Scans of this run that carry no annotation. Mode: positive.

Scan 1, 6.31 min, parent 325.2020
m/z | 93.035 | 95.053 | 105.037 | 107.055 | 121.071 | 133.073 | 136.902 | 145.072 | 147.090 | 149.106 | 157.077 | 181.081 | 190.089 | 325.202
int | 3 | 6 | 4 | 3 | 6 | 4 | 3 | 4 | 6 | 4 | 5 | 4 | 7 | 100

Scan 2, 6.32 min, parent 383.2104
m/z | 93.036 | 105.037 | 107.055 | 119.055 | 121.072 | 131.057 | 133.072 | 145.074 | 147.090 | 159.093 | 323.186 | 324.190 | 325.201 | 383.210
int | 4 | 4 | 4 | 5 | 3 | 3 | 5 | 4 | 3 | 3 | 47 | 9 | 3 | 100

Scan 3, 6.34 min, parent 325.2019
m/z | 91.020 | 93.036 | 105.037 | 107.053 | 109.070 | 119.058 | 123.051 | 135.090 | 145.074 | 184.050 | 255.995 | 312.018 | 323.187 | 325.202
int | 1 | 1 | 1 | 1 | 1 | 1 | 1 | 1 | 1 | 1 | 1 | 1 | 1 | 100

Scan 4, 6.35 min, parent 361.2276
m/z | 95.052 | 105.038 | 107.054 | 119.055 | 121.069 | 123.051 | 133.072 | 135.088 | 145.074 | 147.089 | 157.077 | 159.091 | 301.203 | 315.152
int | 61 | 31 | 32 | 35 | 29 | 100 | 26 | 62 | 28 | 22 | 21 | 33 | 59 | 42

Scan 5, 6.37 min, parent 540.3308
m/z | 194.058 | 358.300 | 374.293 | 416.307 | 417.312 | 418.322 | 419.326 | 434.319 | 476.331 | 477.332 | 480.308 | 481.312 | 482.307 | 540.330
int | 4 | 17 | 6 | 58 | 18 | 24 | 9 | 16 | 51 | 18 | 64 | 24 | 5 | 100

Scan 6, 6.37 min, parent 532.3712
m/z | 86.061 | 104.074 | 146.954 | 471.278 | 473.296 | 474.298 | 475.304 | 532.372
int | 4 | 19 | 6 | 4 | 100 | 24 | 5 | 15

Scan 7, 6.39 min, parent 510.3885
m/z | 86.061 | 104.074 | 105.078 | 124.970 | 166.038 | 181.003 | 184.051 | 185.054 | 508.373 | 510.388
int | 13 | 100 | 7 | 24 | 4 | 3 | 85 | 5 | 4 | 66

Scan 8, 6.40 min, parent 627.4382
m/z | 323.187 | 325.202 | 326.207 | 327.218 | 328.223 | 624.037
int | 3 | 100 | 19 | 24 | 4 | 8

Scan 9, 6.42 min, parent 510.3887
m/z | 86.061 | 104.074 | 105.078 | 124.970 | 166.040 | 184.050 | 185.054 | 240.082 | 508.373 | 510.388
int | 10 | 100 | 7 | 24 | 3 | 85 | 6 | 3 | 7 | 63

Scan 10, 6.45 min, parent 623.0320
m/z | 323.186 | 325.202 | 327.218 | 331.943 | 393.962 | 413.970 | 415.965 | 455.983 | 475.990 | 477.984 | 540.004 | 541.007 | 558.015 | 623.032
int | 25 | 41 | 11 | 10 | 16 | 13 | 10 | 16 | 16 | 30 | 83 | 9 | 25 | 100

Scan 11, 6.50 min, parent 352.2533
m/z | 79.016 | 81.034 | 103.020 | 105.038 | 106.041 | 107.051 | 119.055 | 122.068 | 131.055 | 133.073 | 135.088 | 145.074 | 147.089 | 148.049
int | 7 | 7 | 7 | 100 | 10 | 7 | 7 | 7 | 6 | 7 | 6 | 7 | 13 | 10

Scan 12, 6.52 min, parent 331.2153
m/z | 93.035 | 105.037 | 107.054 | 119.055 | 121.071 | 131.057 | 133.073 | 143.058 | 145.074 | 147.090 | 149.069 | 159.091 | 173.109 | 175.089
int | 28 | 41 | 34 | 34 | 75 | 38 | 43 | 29 | 57 | 41 | 100 | 42 | 30 | 47

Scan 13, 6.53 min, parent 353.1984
m/z | 91.020 | 95.051 | 105.037 | 109.035 | 133.071 | 137.069 | 143.059 | 147.089 | 165.065 | 299.218 | 309.160 | 315.210 | 317.225 | 353.198
int | 7 | 3 | 22 | 4 | 3 | 4 | 3 | 5 | 3 | 6 | 4 | 4 | 9 | 100

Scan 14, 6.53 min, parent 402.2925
m/z | 91.020 | 93.036 | 95.052 | 107.052 | 119.019 | 133.073 | 151.049 | 152.052 | 168.077 | 355.243 | 373.253 | 399.302 | 400.212 | 400.305
int | 4 | 3 | 3 | 3 | 5 | 3 | 100 | 12 | 8 | 3 | 3 | 12 | 3 | 15

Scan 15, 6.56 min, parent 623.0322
m/z | 325.202 | 331.943 | 351.950 | 353.947 | 393.964 | 413.969 | 415.966 | 455.982 | 475.988 | 477.985 | 540.003 | 541.006 | 558.016 | 623.032
int | 9 | 10 | 6 | 4 | 16 | 11 | 10 | 16 | 17 | 31 | 77 | 9 | 28 | 100

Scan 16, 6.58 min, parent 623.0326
m/z | 289.928 | 325.202 | 331.943 | 351.949 | 393.963 | 413.970 | 415.966 | 455.981 | 475.989 | 477.984 | 540.005 | 541.007 | 558.016 | 623.032
int | 7 | 10 | 8 | 7 | 17 | 12 | 12 | 15 | 17 | 31 | 82 | 10 | 25 | 100

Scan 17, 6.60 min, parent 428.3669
m/z | 84.993 | 85.996 | 95.051 | 144.075 | 267.253 | 285.265 | 369.290 | 370.294 | 428.367
int | 66 | 4 | 1 | 10 | 5 | 2 | 20 | 4 | 100

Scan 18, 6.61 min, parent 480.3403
m/z | 98.063 | 98.952 | 154.985 | 172.996 | 185.973 | 257.936 | 259.931 | 308.318 | 309.322 | 310.325 | 326.328 | 327.332 | 406.302 | 480.339
int | 5 | 7 | 9 | 3 | 4 | 5 | 4 | 100 | 31 | 3 | 17 | 4 | 3 | 9

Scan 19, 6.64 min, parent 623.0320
m/z | 289.929 | 325.202 | 331.943 | 351.951 | 393.963 | 413.969 | 415.968 | 455.982 | 475.990 | 477.985 | 540.004 | 541.008 | 558.015 | 623.031
int | 6 | 15 | 9 | 6 | 17 | 9 | 9 | 14 | 16 | 29 | 78 | 10 | 23 | 100

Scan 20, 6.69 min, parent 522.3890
m/z | 86.061 | 104.075 | 105.078 | 124.971 | 166.038 | 181.004 | 184.051 | 185.056 | 199.015 | 240.082 | 241.085 | 519.258 | 522.388
int | 16 | 76 | 6 | 36 | 9 | 24 | 100 | 7 | 2 | 28 | 3 | 3 | 95

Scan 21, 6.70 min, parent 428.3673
m/z | 84.993 | 85.996 | 95.052 | 144.075 | 267.253 | 369.291 | 370.294 | 428.366
int | 100 | 5 | 3 | 15 | 4 | 19 | 5 | 92

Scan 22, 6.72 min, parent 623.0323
m/z | 325.202 | 331.942 | 351.950 | 393.963 | 413.970 | 415.965 | 455.982 | 457.980 | 475.989 | 477.985 | 540.004 | 541.008 | 558.015 | 623.033
int | 8 | 9 | 6 | 14 | 10 | 10 | 14 | 5 | 18 | 30 | 82 | 8 | 24 | 100

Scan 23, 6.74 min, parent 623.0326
m/z | 289.929 | 325.201 | 331.943 | 351.950 | 393.962 | 413.971 | 415.966 | 455.982 | 475.989 | 477.985 | 540.005 | 541.006 | 558.016 | 623.032
int | 6 | 6 | 9 | 6 | 17 | 11 | 11 | 14 | 13 | 30 | 78 | 9 | 24 | 100

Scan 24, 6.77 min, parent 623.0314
m/z | 325.202 | 331.943 | 351.951 | 393.962 | 413.970 | 415.964 | 455.983 | 457.979 | 475.990 | 477.984 | 540.004 | 541.008 | 558.015 | 623.032
int | 8 | 10 | 8 | 18 | 13 | 12 | 17 | 4 | 16 | 32 | 86 | 9 | 28 | 100

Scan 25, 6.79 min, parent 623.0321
m/z | 325.201 | 331.943 | 351.951 | 393.962 | 413.970 | 415.966 | 455.982 | 457.978 | 475.990 | 477.985 | 540.003 | 541.006 | 558.014 | 623.031
int | 7 | 8 | 6 | 15 | 10 | 11 | 14 | 6 | 17 | 29 | 78 | 9 | 27 | 100

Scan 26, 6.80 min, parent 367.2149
m/z | 95.015 | 95.052 | 107.053 | 119.055 | 121.072 | 131.057 | 133.071 | 135.089 | 147.091 | 157.074 | 325.200 | 327.218 | 365.260 | 367.214
int | 95 | 31 | 36 | 48 | 35 | 41 | 30 | 33 | 31 | 29 | 34 | 61 | 28 | 100

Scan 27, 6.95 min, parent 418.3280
m/z | 90.002 | 108.016 | 336.315 | 337.318 | 354.326 | 355.330 | 356.333
int | 3 | 12 | 44 | 10 | 100 | 21 | 3

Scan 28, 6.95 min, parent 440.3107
m/z | 124.007 | 125.014 | 149.053 | 152.042 | 166.059 | 194.093 | 236.145 | 360.313 | 361.316 | 362.294 | 376.310 | 377.313 | 425.288 | 440.311
int | 2 | 2 | 1 | 8 | 2 | 1 | 2 | 6 | 1 | 2 | 17 | 4 | 1 | 100

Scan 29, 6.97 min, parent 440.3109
m/z | 124.006 | 152.042 | 166.059 | 194.093 | 222.127 | 236.143 | 360.314 | 361.318 | 362.291 | 376.309 | 377.313 | 421.263 | 425.286 | 440.311
int | 2 | 10 | 3 | 2 | 1 | 1 | 7 | 3 | 2 | 18 | 4 | 2 | 3 | 100

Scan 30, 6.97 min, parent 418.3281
m/z | 90.002 | 108.016 | 336.315 | 337.318 | 354.327 | 355.330 | 356.334
int | 4 | 14 | 44 | 10 | 100 | 20 | 2

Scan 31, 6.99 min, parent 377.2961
m/z | 95.053 | 107.053 | 109.033 | 109.069 | 121.071 | 123.051 | 124.054 | 135.052 | 137.067 | 179.120 | 321.230 | 322.235 | 359.283 | 377.295
int | 6 | 6 | 10 | 5 | 6 | 89 | 6 | 10 | 7 | 36 | 75 | 14 | 12 | 100

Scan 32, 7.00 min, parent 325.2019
m/z | 81.035 | 105.036 | 107.052 | 109.071 | 117.043 | 121.072 | 125.069 | 131.057 | 135.088 | 163.084 | 173.107 | 189.026 | 227.157 | 325.201
int | 5 | 5 | 6 | 6 | 4 | 6 | 4 | 6 | 6 | 5 | 5 | 4 | 5 | 100

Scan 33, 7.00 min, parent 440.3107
m/z | 95.002 | 133.071 | 152.042 | 166.058 | 264.176 | 349.264 | 350.032 | 360.311 | 362.295 | 376.308 | 377.319 | 421.263 | 422.265 | 440.310
int | 4 | 2 | 13 | 2 | 2 | 2 | 2 | 5 | 5 | 15 | 4 | 5 | 6 | 100

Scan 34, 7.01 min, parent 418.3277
m/z | 108.016 | 185.110 | 310.304 | 311.172 | 336.315 | 337.316 | 341.178 | 343.184 | 354.326 | 355.332 | 356.334 | 361.196 | 399.277
int | 17 | 4 | 3 | 2 | 34 | 7 | 2 | 4 | 100 | 25 | 4 | 2 | 2

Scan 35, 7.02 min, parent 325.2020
m/z | 91.018 | 93.037 | 107.051 | 119.053 | 120.058 | 131.057 | 133.072 | 135.089 | 147.092 | 157.076 | 159.091 | 173.106 | 311.177 | 325.202
int | 8 | 10 | 10 | 8 | 7 | 9 | 15 | 7 | 15 | 7 | 16 | 7 | 7 | 100

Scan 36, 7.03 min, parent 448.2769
m/z | 130.972 | 134.066 | 156.054 | 202.063 | 203.067 | 287.184 | 311.181 | 329.191 | 343.185 | 387.171 | 405.186 | 445.244 | 445.306 | 448.277
int | 8 | 7 | 42 | 43 | 7 | 47 | 8 | 9 | 13 | 8 | 9 | 9 | 7 | 100

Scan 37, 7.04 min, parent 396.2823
m/z | 105.037 | 117.041 | 143.046 | 144.054 | 145.056 | 311.178 | 357.232 | 396.282
int | 2 | 3 | 2 | 100 | 14 | 3 | 3 | 14

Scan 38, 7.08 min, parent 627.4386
m/z | 95.052 | 322.193 | 325.202 | 326.205 | 327.216 | 341.167 | 343.214 | 359.179 | 377.191 | 473.312 | 473.815 | 474.318 | 624.034
int | 2 | 3 | 100 | 22 | 10 | 3 | 5 | 5 | 2 | 8 | 5 | 3 | 2

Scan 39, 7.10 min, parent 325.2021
m/z | 93.035 | 95.049 | 105.039 | 107.053 | 119.059 | 121.071 | 133.070 | 147.089 | 152.997 | 157.073 | 159.092 | 268.287 | 323.184 | 325.203
int | 11 | 8 | 11 | 12 | 9 | 10 | 8 | 8 | 6 | 6 | 6 | 8 | 10 | 100

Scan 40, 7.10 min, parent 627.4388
m/z | 325.202 | 326.205 | 327.217 | 328.220 | 343.213 | 624.034 | 625.041
int | 100 | 22 | 25 | 4 | 4 | 10 | 2

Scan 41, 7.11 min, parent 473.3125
m/z | 95.052 | 97.068 | 315.215 | 322.194 | 341.167 | 359.180 | 375.242 | 412.275 | 413.279 | 419.320 | 437.339 | 455.350 | 456.356 | 471.330
int | 4 | 3 | 5 | 7 | 5 | 8 | 5 | 100 | 21 | 3 | 3 | 7 | 4 | 6

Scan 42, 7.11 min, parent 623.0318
m/z | 325.203 | 331.942 | 351.950 | 393.961 | 413.969 | 415.965 | 455.982 | 457.978 | 475.988 | 477.985 | 540.003 | 541.007 | 558.015 | 623.032
int | 13 | 10 | 6 | 14 | 10 | 10 | 15 | 5 | 15 | 31 | 81 | 8 | 27 | 100

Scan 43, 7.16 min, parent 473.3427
m/z | 68.995 | 71.048 | 75.008 | 85.066 | 96.995 | 97.067 | 97.999 | 103.007 | 145.022 | 157.023 | 161.108 | 412.275 | 413.267 | 471.325
int | 56 | 16 | 12 | 55 | 100 | 9 | 8 | 35 | 44 | 13 | 10 | 38 | 8 | 13

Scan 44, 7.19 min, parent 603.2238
m/z | 482.206 | 483.209 | 498.202 | 499.208 | 500.214 | 501.220 | 520.209 | 526.197 | 527.205 | 528.207 | 529.211 | 543.202 | 544.206 | 603.223
int | 6 | 7 | 62 | 72 | 28 | 10 | 8 | 10 | 78 | 30 | 12 | 9 | 13 | 100

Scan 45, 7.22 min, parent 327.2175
m/z | 79.016 | 91.020 | 93.039 | 105.038 | 121.070 | 133.074 | 143.056 | 159.091 | 161.105 | 173.108 | 185.111 | 268.285 | 325.203 | 327.218
int | 11 | 18 | 9 | 13 | 11 | 12 | 10 | 12 | 9 | 9 | 11 | 18 | 100 | 83

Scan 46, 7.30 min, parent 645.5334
m/z | 262.237 | 264.253 | 280.248 | 325.202 | 327.218 | 341.197 | 500.479 | 502.495 | 503.497 | 518.490 | 520.505 | 521.508 | 522.519 | 643.433
int | 21 | 73 | 45 | 22 | 25 | 36 | 31 | 91 | 39 | 37 | 100 | 38 | 19 | 54

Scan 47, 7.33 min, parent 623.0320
m/z | 289.930 | 331.942 | 351.951 | 393.964 | 413.971 | 415.965 | 455.982 | 457.980 | 475.990 | 477.984 | 540.004 | 541.005 | 558.015 | 623.033
int | 5 | 10 | 8 | 18 | 11 | 11 | 18 | 5 | 19 | 33 | 97 | 9 | 30 | 100

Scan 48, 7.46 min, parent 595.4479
m/z | 306.199 | 309.206 | 310.209 | 311.221 | 327.219 | 533.358 | 593.382
int | 3 | 100 | 20 | 19 | 4 | 2 | 3

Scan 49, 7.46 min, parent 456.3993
m/z | 84.993 | 85.997 | 144.074 | 145.077 | 295.287 | 397.323 | 398.326 | 454.287 | 456.399
int | 68 | 4 | 10 | 2 | 3 | 16 | 6 | 4 | 100

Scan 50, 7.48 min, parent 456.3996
m/z | 84.993 | 85.997 | 144.076 | 145.076 | 295.285 | 313.297 | 397.323 | 398.327 | 456.399
int | 68 | 4 | 9 | 2 | 3 | 1 | 16 | 4 | 100

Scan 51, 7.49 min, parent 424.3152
m/z | 136.044 | 148.046 | 149.051 | 150.063 | 206.131 | 220.147 | 318.268 | 358.301 | 360.314 | 361.321 | 401.290 | 409.288 | 422.299 | 424.315
int | 6 | 5 | 2 | 4 | 2 | 5 | 3 | 4 | 13 | 5 | 3 | 5 | 19 | 100

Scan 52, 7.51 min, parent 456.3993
m/z | 83.049 | 84.993 | 85.996 | 129.050 | 144.074 | 295.289 | 313.297 | 325.204 | 327.222 | 397.322 | 398.327 | 456.399
int | 1 | 60 | 3 | 2 | 10 | 3 | 2 | 2 | 1 | 18 | 4 | 100

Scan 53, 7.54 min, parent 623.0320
m/z | 289.928 | 331.944 | 351.950 | 393.962 | 413.968 | 415.965 | 455.982 | 457.977 | 475.989 | 477.986 | 540.004 | 541.007 | 558.016 | 623.032
int | 5 | 8 | 6 | 16 | 9 | 10 | 15 | 4 | 18 | 29 | 83 | 11 | 26 | 100

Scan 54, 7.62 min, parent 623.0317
m/z | 289.931 | 331.944 | 351.950 | 393.963 | 413.969 | 415.966 | 455.982 | 457.979 | 475.990 | 477.985 | 540.003 | 541.007 | 558.016 | 623.032
int | 5 | 9 | 5 | 17 | 11 | 8 | 14 | 6 | 16 | 31 | 86 | 9 | 26 | 100

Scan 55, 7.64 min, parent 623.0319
m/z | 289.930 | 331.942 | 351.950 | 393.962 | 413.970 | 415.966 | 455.982 | 457.978 | 475.989 | 477.985 | 540.004 | 541.008 | 558.014 | 623.032
int | 6 | 8 | 6 | 18 | 13 | 9 | 19 | 5 | 18 | 33 | 85 | 9 | 26 | 100

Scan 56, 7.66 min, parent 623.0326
m/z | 289.928 | 331.942 | 351.951 | 393.963 | 413.969 | 415.965 | 455.982 | 457.978 | 475.989 | 477.985 | 540.004 | 541.006 | 558.015 | 623.032
int | 5 | 7 | 5 | 15 | 11 | 10 | 14 | 6 | 15 | 30 | 76 | 8 | 25 | 100

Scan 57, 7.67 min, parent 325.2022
m/z | 93.035 | 95.051 | 105.036 | 107.052 | 119.054 | 121.074 | 133.072 | 157.073 | 163.121 | 173.111 | 175.091 | 227.160 | 282.303 | 325.201
int | 5 | 6 | 13 | 11 | 12 | 7 | 6 | 6 | 6 | 8 | 5 | 7 | 7 | 100

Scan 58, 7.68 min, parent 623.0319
m/z | 289.931 | 331.943 | 351.950 | 393.962 | 413.970 | 415.965 | 455.982 | 457.979 | 475.990 | 477.984 | 540.004 | 541.005 | 558.015 | 623.032
int | 6 | 9 | 8 | 18 | 10 | 11 | 16 | 5 | 17 | 31 | 81 | 9 | 26 | 100

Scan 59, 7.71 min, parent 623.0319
m/z | 289.930 | 331.942 | 351.950 | 393.963 | 413.970 | 415.966 | 455.982 | 457.978 | 475.989 | 477.985 | 540.004 | 541.008 | 558.016 | 623.032
int | 6 | 9 | 6 | 16 | 9 | 11 | 16 | 5 | 18 | 29 | 80 | 9 | 28 | 100

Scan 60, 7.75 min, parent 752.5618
m/z | 95.051 | 147.090 | 184.051 | 203.159 | 269.210 | 294.302 | 307.287 | 330.268 | 361.264 | 362.268 | 363.272 | 392.283 | 393.290 | 611.547
int | 10 | 7 | 15 | 12 | 8 | 7 | 15 | 7 | 100 | 23 | 7 | 33 | 10 | 10

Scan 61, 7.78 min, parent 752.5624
m/z | 129.026 | 133.073 | 184.051 | 203.159 | 269.213 | 294.302 | 307.286 | 330.265 | 361.263 | 362.268 | 392.284 | 393.287 | 611.541 | 612.544
int | 6 | 6 | 15 | 9 | 8 | 7 | 14 | 5 | 100 | 24 | 26 | 5 | 10 | 6

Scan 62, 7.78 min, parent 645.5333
m/z | 262.238 | 264.253 | 280.249 | 325.202 | 327.217 | 341.198 | 500.479 | 502.494 | 503.496 | 518.490 | 520.504 | 521.510 | 522.522 | 643.435
int | 30 | 84 | 42 | 24 | 25 | 42 | 52 | 96 | 45 | 58 | 100 | 41 | 68 | 76

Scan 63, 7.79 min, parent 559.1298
m/z | 109.068 | 223.043 | 225.029 | 268.982 | 281.038 | 286.993 | 339.183 | 343.207 | 355.179 | 357.057 | 357.189 | 556.349 | 557.356 | 559.129
int | 1 | 2 | 1 | 2 | 1 | 1 | 3 | 1 | 5 | 1 | 1 | 6 | 9 | 100

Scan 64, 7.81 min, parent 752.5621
m/z | 129.027 | 133.073 | 184.050 | 203.161 | 269.208 | 294.302 | 301.200 | 307.287 | 361.264 | 362.266 | 392.282 | 393.294 | 611.539 | 612.542
int | 6 | 8 | 14 | 15 | 8 | 16 | 8 | 14 | 100 | 36 | 35 | 7 | 11 | 8

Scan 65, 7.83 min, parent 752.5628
m/z | 119.057 | 133.073 | 184.051 | 203.158 | 294.303 | 307.286 | 325.205 | 361.264 | 362.269 | 363.270 | 392.284 | 393.292 | 611.539 | 612.546
int | 5 | 5 | 18 | 11 | 8 | 15 | 6 | 100 | 27 | 5 | 25 | 8 | 10 | 5

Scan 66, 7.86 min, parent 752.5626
m/z | 129.025 | 131.058 | 147.090 | 175.122 | 184.051 | 203.158 | 294.302 | 307.287 | 325.201 | 361.264 | 362.266 | 392.283 | 393.286 | 611.539
int | 6 | 6 | 7 | 6 | 17 | 12 | 16 | 14 | 8 | 100 | 26 | 30 | 11 | 12

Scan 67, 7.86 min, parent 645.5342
m/z | 262.236 | 264.253 | 280.250 | 325.201 | 327.218 | 341.197 | 500.479 | 502.494 | 503.499 | 518.488 | 520.506 | 521.509 | 522.521 | 643.435
int | 41 | 67 | 40 | 31 | 28 | 45 | 45 | 92 | 35 | 50 | 100 | 42 | 75 | 89

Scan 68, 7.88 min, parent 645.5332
m/z | 262.237 | 264.251 | 280.249 | 325.201 | 341.197 | 500.479 | 502.494 | 503.497 | 518.490 | 520.504 | 521.509 | 522.519 | 642.428 | 643.435
int | 39 | 63 | 42 | 30 | 30 | 43 | 81 | 33 | 44 | 100 | 35 | 70 | 23 | 75

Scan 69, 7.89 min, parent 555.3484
m/z | 157.078 | 161.108 | 165.065 | 187.122 | 296.317 | 323.193 | 339.183 | 341.192 | 353.163 | 355.181 | 381.292 | 553.350 | 553.397 | 555.349
int | 4 | 4 | 4 | 4 | 6 | 4 | 8 | 4 | 4 | 7 | 9 | 4 | 4 | 100

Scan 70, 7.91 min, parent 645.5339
m/z | 262.237 | 264.253 | 280.249 | 327.217 | 341.197 | 500.478 | 502.496 | 503.499 | 518.491 | 520.506 | 521.507 | 522.520 | 642.431 | 643.434
int | 36 | 63 | 38 | 27 | 37 | 53 | 84 | 38 | 47 | 100 | 30 | 67 | 21 | 70

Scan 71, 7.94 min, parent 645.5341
m/z | 262.236 | 264.253 | 280.248 | 327.220 | 341.198 | 500.479 | 502.495 | 503.498 | 518.490 | 520.505 | 521.511 | 522.519 | 642.430 | 643.428
int | 55 | 68 | 42 | 29 | 30 | 63 | 83 | 40 | 55 | 100 | 39 | 67 | 44 | 48

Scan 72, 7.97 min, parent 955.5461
m/z | 128.116 | 184.050 | 347.087 | 390.026 | 437.189 | 517.275 | 541.369 | 542.369 | 641.423 | 679.336 | 680.343 | 681.340 | 953.639 | 955.547
int | 1 | 2 | 1 | 3 | 2 | 1 | 4 | 2 | 2 | 11 | 3 | 2 | 1 | 100

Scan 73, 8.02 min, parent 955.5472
m/z | 184.051 | 283.002 | 325.202 | 341.203 | 390.020 | 541.369 | 542.378 | 543.374 | 643.429 | 653.317 | 654.321 | 705.344 | 818.603 | 955.547
int | 3 | 2 | 3 | 2 | 4 | 14 | 4 | 2 | 2 | 11 | 3 | 4 | 2 | 100

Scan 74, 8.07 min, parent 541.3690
m/z | 104.073 | 173.108 | 184.046 | 213.148 | 255.125 | 283.246 | 284.275 | 311.280 | 323.187 | 339.188 | 403.249 | 404.251 | 539.358 | 541.369
int | 2 | 2 | 2 | 2 | 2 | 2 | 4 | 3 | 3 | 2 | 7 | 3 | 4 | 100

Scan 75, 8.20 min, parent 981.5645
m/z | 104.073 | 325.197 | 333.234 | 347.084 | 679.331 | 680.343 | 681.332 | 705.349 | 706.356 | 819.507 | 977.661 | 979.660 | 981.561
int | 1 | 1 | 1 | 1 | 7 | 2 | 1 | 4 | 1 | 2 | 1 | 1 | 100

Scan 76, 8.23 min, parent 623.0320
m/z | 289.929 | 331.942 | 351.950 | 393.963 | 413.969 | 415.964 | 455.982 | 457.980 | 475.989 | 477.985 | 540.004 | 541.007 | 558.014 | 623.031
int | 6 | 8 | 7 | 17 | 12 | 11 | 14 | 5 | 19 | 33 | 83 | 9 | 26 | 100

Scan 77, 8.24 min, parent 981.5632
m/z | 104.075 | 184.051 | 226.935 | 291.185 | 325.205 | 341.198 | 544.353 | 555.362 | 679.328 | 679.389 | 705.349 | 978.646 | 979.670 | 981.562
int | 7 | 9 | 6 | 5 | 18 | 6 | 7 | 7 | 5 | 7 | 7 | 12 | 12 | 100

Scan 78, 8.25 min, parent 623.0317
m/z | 289.928 | 331.943 | 351.949 | 393.962 | 413.970 | 415.965 | 455.982 | 457.976 | 475.988 | 477.984 | 540.003 | 541.006 | 558.016 | 623.032
int | 5 | 9 | 7 | 17 | 12 | 11 | 18 | 6 | 19 | 33 | 89 | 10 | 30 | 100

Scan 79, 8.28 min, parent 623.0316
m/z | 289.929 | 329.948 | 331.941 | 351.950 | 393.963 | 413.970 | 415.966 | 455.981 | 475.989 | 477.985 | 540.004 | 541.004 | 558.015 | 623.031
int | 6 | 4 | 10 | 8 | 18 | 11 | 12 | 17 | 18 | 30 | 83 | 7 | 28 | 100

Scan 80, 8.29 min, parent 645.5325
m/z | 262.238 | 264.251 | 280.249 | 327.219 | 341.198 | 500.480 | 502.493 | 503.500 | 518.491 | 519.494 | 520.504 | 521.508 | 522.521 | 643.435
int | 52 | 89 | 40 | 26 | 28 | 64 | 78 | 32 | 59 | 27 | 100 | 45 | 98 | 40

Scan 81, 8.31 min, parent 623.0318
m/z | 289.929 | 331.942 | 351.951 | 393.963 | 413.969 | 415.967 | 455.982 | 457.978 | 475.990 | 477.984 | 540.004 | 541.007 | 558.016 | 623.032
int | 6 | 10 | 8 | 21 | 14 | 13 | 18 | 6 | 21 | 33 | 90 | 10 | 31 | 100

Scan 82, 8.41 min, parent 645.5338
m/z | 262.238 | 264.254 | 280.250 | 339.183 | 341.198 | 500.482 | 502.493 | 503.501 | 518.490 | 520.505 | 521.505 | 522.522 | 523.524 | 643.434
int | 54 | 80 | 44 | 31 | 34 | 70 | 94 | 38 | 67 | 83 | 32 | 89 | 32 | 100

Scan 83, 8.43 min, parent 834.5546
m/z | 85.066 | 184.049 | 253.271 | 305.198 | 306.201 | 309.305 | 392.233 | 631.530 | 632.532 | 633.539 | 649.539 | 650.544 | 832.593 | 832.732
int | 14 | 18 | 14 | 72 | 14 | 21 | 16 | 100 | 58 | 15 | 34 | 18 | 17 | 10

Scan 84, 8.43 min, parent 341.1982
m/z | 69.028 | 93.037 | 107.056 | 119.054 | 159.095 | 171.091 | 339.183 | 341.198
int | 7 | 5 | 6 | 9 | 5 | 6 | 22 | 100

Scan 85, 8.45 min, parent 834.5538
m/z | 85.067 | 113.102 | 184.050 | 305.198 | 306.202 | 309.303 | 392.234 | 631.529 | 632.533 | 633.538 | 649.540 | 650.543 | 832.600 | 832.721
int | 11 | 10 | 17 | 42 | 20 | 17 | 12 | 100 | 52 | 9 | 34 | 12 | 12 | 11

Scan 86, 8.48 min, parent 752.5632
m/z | 131.057 | 184.051 | 203.159 | 269.211 | 294.305 | 307.286 | 330.268 | 349.188 | 361.264 | 362.269 | 392.285 | 611.536 | 613.553 | 614.554
int | 7 | 42 | 10 | 9 | 8 | 9 | 8 | 8 | 100 | 25 | 22 | 8 | 45 | 15

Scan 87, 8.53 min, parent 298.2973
m/z | 107.053 | 119.056 | 131.056 | 135.091 | 145.074 | 157.072 | 163.089 | 171.096 | 173.072 | 175.084 | 186.198 | 197.109 | 253.177 | 298.296
int | 8 | 12 | 8 | 7 | 16 | 6 | 11 | 6 | 8 | 7 | 6 | 6 | 8 | 100

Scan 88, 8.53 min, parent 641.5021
m/z | 260.221 | 262.237 | 280.250 | 325.201 | 334.300 | 339.183 | 498.463 | 499.467 | 500.476 | 502.494 | 516.475 | 517.478 | 518.489 | 520.503
int | 29 | 21 | 22 | 18 | 22 | 19 | 76 | 28 | 37 | 28 | 100 | 29 | 38 | 33

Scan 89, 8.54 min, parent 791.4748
m/z | 128.114 | 146.956 | 184.051 | 185.055 | 515.258 | 517.274 | 518.283 | 607.505 | 731.503 | 732.510 | 733.513 | 787.569 | 789.542 | 791.476
int | 3 | 4 | 100 | 4 | 10 | 7 | 3 | 4 | 13 | 5 | 3 | 3 | 4 | 41

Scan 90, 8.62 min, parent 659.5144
m/z | 262.237 | 263.241 | 296.245 | 341.194 | 350.294 | 356.187 | 357.192 | 486.463 | 498.463 | 516.474 | 517.477 | 518.481 | 534.485 | 535.490
int | 58 | 11 | 20 | 6 | 5 | 13 | 7 | 7 | 8 | 72 | 28 | 7 | 100 | 37

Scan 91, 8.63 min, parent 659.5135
m/z | 262.237 | 263.239 | 296.244 | 325.202 | 326.208 | 356.185 | 357.194 | 486.462 | 498.459 | 516.474 | 517.477 | 534.485 | 535.488 | 536.495
int | 75 | 16 | 20 | 7 | 8 | 18 | 9 | 9 | 8 | 77 | 34 | 100 | 37 | 8

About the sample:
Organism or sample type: Sarcophyton glaucum
Mass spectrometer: maXis
Latitude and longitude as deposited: 7.83 N, 134.52 E
Extract: dichloromethane-methanol (1:1)
Method: C18 reverse phase, ESI positive, maXis
Material: soft coral tissue, dried
Genotype: clade F
Dataset: Sarcophyton coral samples from Palau
